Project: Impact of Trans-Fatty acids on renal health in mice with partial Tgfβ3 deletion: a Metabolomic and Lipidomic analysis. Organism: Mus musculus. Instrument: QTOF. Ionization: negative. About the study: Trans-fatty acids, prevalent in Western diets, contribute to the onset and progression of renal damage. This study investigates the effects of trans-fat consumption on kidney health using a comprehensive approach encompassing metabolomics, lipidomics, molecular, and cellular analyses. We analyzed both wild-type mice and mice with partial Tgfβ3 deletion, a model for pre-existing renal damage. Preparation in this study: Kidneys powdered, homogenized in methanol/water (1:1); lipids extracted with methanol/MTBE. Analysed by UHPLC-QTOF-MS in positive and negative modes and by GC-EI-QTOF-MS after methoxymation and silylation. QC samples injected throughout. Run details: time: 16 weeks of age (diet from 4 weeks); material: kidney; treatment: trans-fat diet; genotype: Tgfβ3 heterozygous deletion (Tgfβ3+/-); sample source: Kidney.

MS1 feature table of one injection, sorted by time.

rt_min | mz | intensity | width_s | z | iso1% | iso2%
32.98 | 726.963 | 1.9e3 | 66 | - | - | -
32.98 | 676.966 | 1.8e3 | 68 | - | - | -
32.98 | 466.874 | 1.3e3 | 26 | - | - | -
32.98 | 140.995 | 9.5e2 | 17 | - | - | -
32.98 | 236.929 | 8.8e2 | 40 | - | - | -
32.98 | 332.896 | 8.7e2 | 16 | - | - | -
33.00 | 598.853 | 1.9e3 | 36 | - | - | -
33.00 | 330.898 | 1.8e3 | 40 | - | - | -
33.00 | 996.818 | 9.7e2 | 21 | - | - | -
33.00 | 507.874 | 8.9e2 | 39 | - | - | -
33.01 | 876.952 | 1.4e3 | 116 | - | - | -
33.01 | 810.964 | 1.1e3 | 41 | - | - | -
33.01 | 262.912 | 9.9e2 | 36 | - | - | -
33.01 | 906.948 | 9.9e2 | 48 | - | - | -
33.01 | 400.884 | 9.5e2 | 25 | - | - | -
33.01 | 938.786 | 9.2e2 | 23 | - | - | -
33.01 | 634.889 | 9.1e2 | 31 | - | - | -
33.03 | 602.849 | 1.1e3 | 34 | - | - | -
33.03 | 143.939 | 8.5e2 | 8 | - | - | -
33.05 | 148.951 | 8.5e2 | 9 | - | - | -
33.06 | 670.836 | 1.1e3 | 34 | - | - | -
33.06 | 534.862 | 1.1e3 | 35 | - | - | -
33.06 | 294.979 | 8.8e2 | 33 | - | - | -
33.06 | 228.964 | 8.4e2 | 15 | - | - | -
33.08 | 396.892 | 2.9e3 | 34 | - | - | -
33.08 | 192.929 | 2.8e3 | 38 | - | - | -
33.08 | 398.886 | 2.1e3 | 40 | - | - | -
33.08 | 530.866 | 1.7e3 | 36 | - | - | -
33.08 | 600.854 | 1.2e3 | 34 | - | - | -
33.08 | 736.828 | 1.1e3 | 31 | - | - | -
33.08 | 430.928 | 9.4e2 | 38 | - | - | -
33.10 | 148.918 | 1.4e3 | 34 | - | - | -
33.11 | 826.956 | 1.7e3 | 93 | - | - | -
33.11 | 668.840 | 1.2e3 | 34 | - | - | -
33.13 | 926.949 | 1.1e3 | 40 | - | - | -
33.13 | 976.945 | 1.1e3 | 94 | - | - | -
33.13 | 188.933 | 9.8e2 | 11 | - | - | -
33.15 | 393.894 | 1.4e3 | 35 | - | - | -
33.16 | 776.960 | 2.1e3 | 75 | - | - | -
33.16 | 804.815 | 9.4e2 | 27 | - | - | -
